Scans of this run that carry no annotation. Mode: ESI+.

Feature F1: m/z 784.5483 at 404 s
       m/e         RA
---------------------
  118.0847          5
  122.0588        100
  123.0034          3
  123.0620          9
  124.0494         29
  495.2613          8
  496.2603          3
  551.3256         11
  552.3336          3
  607.3900         10
  608.3984          6
  663.4543          7
  664.4622          3

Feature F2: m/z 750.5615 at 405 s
       m/e         RA
---------------------
   86.0532         10
   88.0679        100
   90.0472          7
  123.0056          7
  133.0539          4
  137.0240          4
  151.0374          4
  167.0762          5
  193.0530          5
  194.0595          4
  201.1054          5
  211.0704          6
  249.0916          5
  261.1258          7
  281.0849          6
  307.1702          4
  329.1422          6
  363.1698          4
  385.1675          7
  391.2316          6
  421.2250          4
  423.1890          4
  431.1836          5
  434.2794          4
  495.2531         11
  551.3343         14
  552.3270          4
  607.3929         17
  608.3931          5
  609.4086          6
  663.4563         10
  664.4451          4
  747.4427          6
  747.6321          4
  748.5209          4
  748.6470          6

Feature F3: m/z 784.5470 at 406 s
       m/e         RA
---------------------
  122.0592        100
  123.0613         15
  124.0493         28
  125.0550          3
  209.0573          2
  495.2628          6
  551.3268         14
  552.3243          5
  607.3912          9
  608.3948          4
  663.4592          4
  664.4630          3

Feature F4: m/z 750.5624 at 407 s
       m/e         RA
---------------------
   71.0370          7
   86.0501          7
   88.0684        100
   89.0717          9
   90.0479         10
  123.0060          6
  124.0152          5
  124.9836          6
  153.0230          6
  165.0565          6
  177.0815          6
  179.0403          7
  197.0523         15
  237.0882         14
  253.0826          9
  271.0936          5
  278.1622          7
  283.0972          8
  295.0988          6
  295.1343         11
  341.3214          5
  357.1362          6
  376.1983          6
  387.1840          6
  443.2250          7
  483.3618         15
  485.2901          6
  495.2655         13
  496.2679          9
  520.2613          6
  551.3255         12
  552.3290          8
  607.3901         21
  608.3917          9
  664.4557         10
  747.6130         11

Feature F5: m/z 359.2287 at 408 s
       m/e         RA
---------------------
   87.9775          4
  109.0252          4
  123.0057          4
  209.0540          9
  255.0989          4
  357.2502          7
  359.2304        100

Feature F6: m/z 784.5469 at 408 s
       m/e         RA
---------------------
  122.0588        100
  123.0618         11
  124.0500         24
  253.0850          3
  495.2639          5
  496.2616          2
  551.3276          8
  607.3903         10
  608.3936          3
  663.4537          5
  664.4637          4

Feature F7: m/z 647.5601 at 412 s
       m/e         RA
---------------------
  123.0068          1
  123.0453          2
  137.0245          1
  175.0050          1
  177.0595          1
  179.0414          1
  181.0552          2
  193.0585          1
  197.0534          2
  211.0712          2
  217.0804          1
  237.0859          1
  239.1027          1
  253.0859          1
  267.0948          1
  271.1028          1
  277.1181          1
  305.1605          1
  307.1445          1
  309.1151          1
  323.1349          1
  329.1428          3
  337.1491          1
  349.1890          1
  357.1604          1
  369.1704          1
  388.1927          1
  421.2018          1
  449.2083          1
  470.2724          1
  645.3076          1
  645.3565          1
  645.4226          2
  645.4876          2
  645.5438          1
  647.5612        100

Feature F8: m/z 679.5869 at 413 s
       m/e         RA
---------------------
  123.0048          1
  181.0571          1
  197.0545          1
  253.0829          1
  255.0973          1
  265.0849          1
  279.1026          1
  313.1475          1
  367.1606          1
  367.2055          1
  439.1932          2
  495.2622         12
  496.2646          2
  551.3251          8
  552.3230          3
  553.3311          1
  607.3915          7
  608.3931          2
  663.4578          3
  664.4577          2
  677.3710          2
  677.4781          1
  677.5526          1
  677.6038          1
  679.5873        100

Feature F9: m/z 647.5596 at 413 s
       m/e         RA
---------------------
  123.0049          1
  137.0205          1
  137.0605          1
  138.0284          1
  141.0157          1
  153.0195          1
  197.0523          1
  209.0624          1
  211.0712          1
  251.1050          2
  255.0947          2
  263.1040          1
  283.0946          2
  293.1218          1
  296.0990          1
  309.1586          1
  311.1357          1
  313.1542          1
  321.1580          1
  323.1311          1
  327.1297          1
  337.2182          1
  345.1384          1
  347.1999          1
  351.2045          1
  369.1755          1
  393.1381          1
  405.2580          1
  491.2543          1
  531.2379          1
  644.5181          1
  645.3419          1
  645.3914          1
  645.4911          3
  645.5771          1
  647.5598        100

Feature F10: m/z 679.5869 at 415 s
       m/e         RA
---------------------
  197.0526          1
  439.1955          1
  495.2602          3
  496.2657          1
  551.3228          3
  552.3255          1
  607.3939          2
  608.3941          1
  663.4548          1
  664.4578          1
  677.4863          1
  679.5865        100

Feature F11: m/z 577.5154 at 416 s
       m/e         RA
---------------------
  102.0866          6
  123.0038          5
  138.0582          3
  165.0560          3
  177.0601          2
  179.0336          3
  179.0728          3
  181.0520          3
  183.0342          4
  191.0768          3
  193.0558          2
  195.0773          4
  197.0517          6
  207.0765          4
  235.1032          4
  251.0732          2
  251.1082          4
  253.0804          4
  255.0535          3
  255.1005          4
  267.0991          3
  293.1219          5
  295.1308          3
  297.1077          3
  305.1151          3
  307.1359          3
  323.1278          5
  325.1473          3
  329.1361          3
  339.1281          4
  429.2079          2
  515.4092          3
  574.4431          3
  575.2955          3
  575.4119         16
  577.5147        100

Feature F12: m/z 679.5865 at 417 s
       m/e         RA
---------------------
  495.2607          1
  551.3285          1
  607.3929          1
  679.5867        100

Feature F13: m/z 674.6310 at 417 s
       m/e         RA
---------------------
  283.2454         88
  284.2489         13
  311.2794        100
  312.2836         26
  313.2858          3
  339.3148          3
  671.5670          2

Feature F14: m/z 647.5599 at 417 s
       m/e         RA
---------------------
  109.0646          2
  123.0062          4
  123.0412          2
  137.0239          2
  163.0427          4
  177.0581          2
  179.0410          2
  181.0583          3
  183.0346          3
  191.0816          2
  195.0378          2
  209.0525          6
  211.0682          4
  225.0524          2
  237.0917          3
  251.1034          2
  253.0854          2
  255.0934          3
  269.1194          2
  271.0963          3
  281.1171          2
  305.1234          2
  325.1466          3
  329.1413          5
  357.1302          2
  361.1834          2
  365.2232          2
  369.1817          2
  379.1636          3
  383.1914          2
  585.4850          2
  644.4280          3
  645.3383          4
  645.4856          9
  645.5436          3
  647.5590        100

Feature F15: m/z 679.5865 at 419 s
       m/e         RA
---------------------
  679.5864        100

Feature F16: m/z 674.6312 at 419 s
       m/e         RA
---------------------
  283.2456         77
  284.2489         14
  285.2493          3
  311.2790        100
  312.2833         16
  313.2859          2
  339.3123          2

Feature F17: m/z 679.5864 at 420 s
       m/e         RA
---------------------
  679.5861        100

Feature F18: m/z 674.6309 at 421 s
       m/e         RA
---------------------
  283.2457         93
  284.2503         17
  311.2793        100
  312.2831         23
  313.2870          3

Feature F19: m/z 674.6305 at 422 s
       m/e         RA
---------------------
  283.2458         84
  284.2502         16
  285.2526          2
  311.2792        100
  312.2823         20
  313.2877          3
  339.3134          3

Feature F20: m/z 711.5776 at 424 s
       m/e         RA
---------------------
  111.0406          2
  137.0239          3
  152.0477          2
  179.0379          4
  181.0520          2
  197.0537          5
  209.0529          2
  211.0656          3
  237.0876          4
  255.1033          3
  269.1186          3
  281.1186          2
  293.1540          3
  309.1509          3
  311.1298          4
  325.1509          3
  329.1364          4
  351.1640          3
  367.1994          3
  369.1696          2
  385.1573          3
  439.1858          4
  489.2241          3
  495.2611          8
  496.2543          2
  551.3317          7
  552.3210          3
  607.3848          3
  663.4586          4
  664.4570          3
  687.4814          3
  709.3763          3
  709.4653          5
  709.5910          5
  710.0410          2
  711.5756        100

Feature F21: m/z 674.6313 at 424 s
       m/e         RA
---------------------
  195.0958          2
  283.2451         96
  284.2503         19
  285.2526          3
  311.2790        100
  312.2822         29
  313.2867          3
  339.3120          2

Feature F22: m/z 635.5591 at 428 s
       m/e         RA
---------------------
   95.0437          1
  123.0040          3
  135.0433          2
  179.0400          2
  197.0499          2
  209.0498          1
  221.0910          2
  237.0824          2
  239.0978          1
  253.0870          2
  271.0925          1
  293.1536          3
  311.1317          1
  337.1826          1
  371.1541          2
  373.1725          2
  377.1758          1
  383.1915          1
  561.4082          1
  575.4034          1
  633.3335          3
  633.4520          3
  635.5589        100

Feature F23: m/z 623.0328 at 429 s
       m/e         RA
---------------------
  237.0861          7
  269.9186          5
  287.9381          6
  290.9088          5
  307.1318          6
  323.1306          6
  331.9348          9
  337.1816          5
  351.9489          7
  352.9312          4
  393.9609         16
  395.9505          7
  413.9686         22
  415.9672         11
  455.9783         13
  457.9785          5
  475.9843         16
  477.9806         30
  478.9781          5
  540.0022        100
  541.0010         11
  558.0168         32
  619.4276          4
  619.5611          9
  620.5683         14
  621.4172          8
  623.0337         99

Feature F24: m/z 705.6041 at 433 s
       m/e         RA
---------------------
  122.0609          2
  123.0043          3
  124.9833          1
  133.0495          1
  137.0211          2
  165.0610          1
  177.0596          2
  179.0343          1
  207.1181          1
  230.1178          1
  255.1012          1
  265.0901          1
  281.1136          2
  323.1358          2
  325.1474          1
  329.1443          2
  367.1636          1
  387.1895          1
  391.2037          1
  399.1881          1
  401.1685          1
  439.3332          3
  440.2120          1
  495.2523          2
  496.2661          1
  551.3232          4
  552.3328          2
  607.3912          4
  663.4531          3
  702.5465          1
  702.6261          2
  703.3874          2
  703.4412          1
  703.5015          1
  703.5871          2
  705.6041        100

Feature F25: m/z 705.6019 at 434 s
       m/e         RA
---------------------
  115.0337          1
  123.0060          2
  179.0390          1
  179.0815          1
  181.0537          4
  193.0582          2
  195.0724          1
  209.0515          3
  237.0886          3
  238.0911          2
  239.0628          1
  249.0898          1
  309.1147          1
  309.2606          2
  311.1303          1
  329.1429          3
  339.1328          1
  341.1469          2
  355.1280          2
  367.1742          2
  371.1525          2
  397.1693          1
  403.1938          2
  439.3222          2
  495.2590          2
  496.2592          2
  503.3154          1
  551.3155          3
  607.3884          3
  663.4509          1
  703.3499          1
  703.4262          3
  703.4872          3
  703.5435          2
  703.5930          3
  705.6028        100

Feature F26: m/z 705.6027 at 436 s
       m/e         RA
---------------------
  123.0041          1
  137.0234          1
  175.1031          2
  181.0533          1
  193.0574          2
  197.0523          3
  230.1181          2
  251.1058          1
  277.1275          2
  279.1387          1
  281.1123          1
  310.2609          1
  311.1338          3
  313.1107          2
  323.1314          3
  329.1431          2
  330.1508          1
  337.2977          2
  363.1654          2
  365.1541          2
  371.1582          2
  385.1756          2
  388.2173          2
  403.1889          2
  417.2097          1
  431.1768          2
  495.2583          5
  551.3226          5
  607.3868          4
  622.4245          2
  663.4583          2
  702.6082          1
  703.4896          2
  703.5464          2
  703.6128          3
  705.6030        100

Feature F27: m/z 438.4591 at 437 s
       m/e         RA
---------------------
   86.0515          1
  102.0498          1
  109.0595          1
  121.0250          2
  123.0030          1
  135.0806          1
  163.0408          1
  179.0373          1
  181.0539          2
  192.0423          1
  193.0551          2
  195.0741          2
  197.0527          2
  198.1953          1
  200.2108          4
  209.0515          3
  223.0795          1
  235.1060          2
  237.0883          3
  249.0918          1
  251.1027          1
  252.2472          2
  253.1180          1
  265.0844          1
  270.2596         14
  271.2650          3
  272.2784          1
  321.1705          1
  323.1291          1
  331.1746          1
  333.1569          1
  357.1359          1
  436.2314          1
  438.4584        100

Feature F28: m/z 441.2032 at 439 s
       m/e         RA
---------------------
   74.0496          5
   95.0429          5
   97.0229          6
  108.0151          5
  123.0041         21
  137.0224          5
  138.0260          6
  169.0176          6
  177.0595          6
  179.0411         10
  181.0536         11
  193.0578         14
  197.0504          6
  209.0528          6
  223.0767          7
  235.1098         10
  237.0889         12
  239.0649          6
  249.1193          5
  251.1056          9
  252.1040          5
  255.1036         10
  270.2619         18
  271.2640         13
  277.1217          5
  279.0988          5
  295.1383          9
  309.1426          5
  311.1320          5
  325.1465          6
  357.1381         12
  377.2412          5
  421.2219          5
  438.4589        100
  439.2263          5
  439.4645         85

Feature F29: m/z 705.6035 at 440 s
       m/e         RA
---------------------
  123.0035          5
  137.0206          4
  138.0298          2
  165.0238          2
  177.0629          2
  209.0548          3
  211.0682          3
  237.0849          3
  255.0995          2
  297.1145          3
  309.1565          3
  311.1295          2
  323.1349          2
  345.1404          2
  357.1588          2
  369.1745          3
  397.1746          3
  409.2068          2
  409.7714          2
  421.2586          2
  438.7741          3
  447.2875          2
  517.2801          2
  551.3220          5
  552.3312          2
  563.3742          3
  607.4000          3
  608.3950          3
  663.4527          3
  664.4611          3
  702.6088          2
  703.4094          3
  703.4521          4
  703.5046          4
  703.5739          4
  705.6031        100

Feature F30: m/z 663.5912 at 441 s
       m/e         RA
---------------------
  123.0044          2
  137.0213          2
  137.0614          1
  153.0158          1
  179.0386          1
  181.0568          2
  197.0509          1
  211.0671          1
  235.0721          1
  251.1014          1
  253.0802          1
  255.1001          1
  283.0958          1
  295.1332          1
  323.1243          1
  329.1391          1
  357.1343          1
  363.1550          1
  383.1336          2
  384.1394          1
  439.1982          7
  440.1965          2
  495.2616         20
  496.2649          7
  497.2714          2
  551.3276         15
  552.3306          6
  553.3358          1
  607.3901          7
  608.3983          3
  609.3918          1
  660.5624          1
  661.3541          3
  661.4957          1
  661.5739          1
  663.5911        100

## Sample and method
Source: Pseudo-nitzschia multistriata
MS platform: impact HD
Extract: methanol; C18 solid phase extraction
Material: culture supernatant (exometabolome)
Dataset: Pseudo-nitzschia multistriata
Keywords: Pseudo-nitzschia, Natural Products, Endometabolome, Exometabolome
Repository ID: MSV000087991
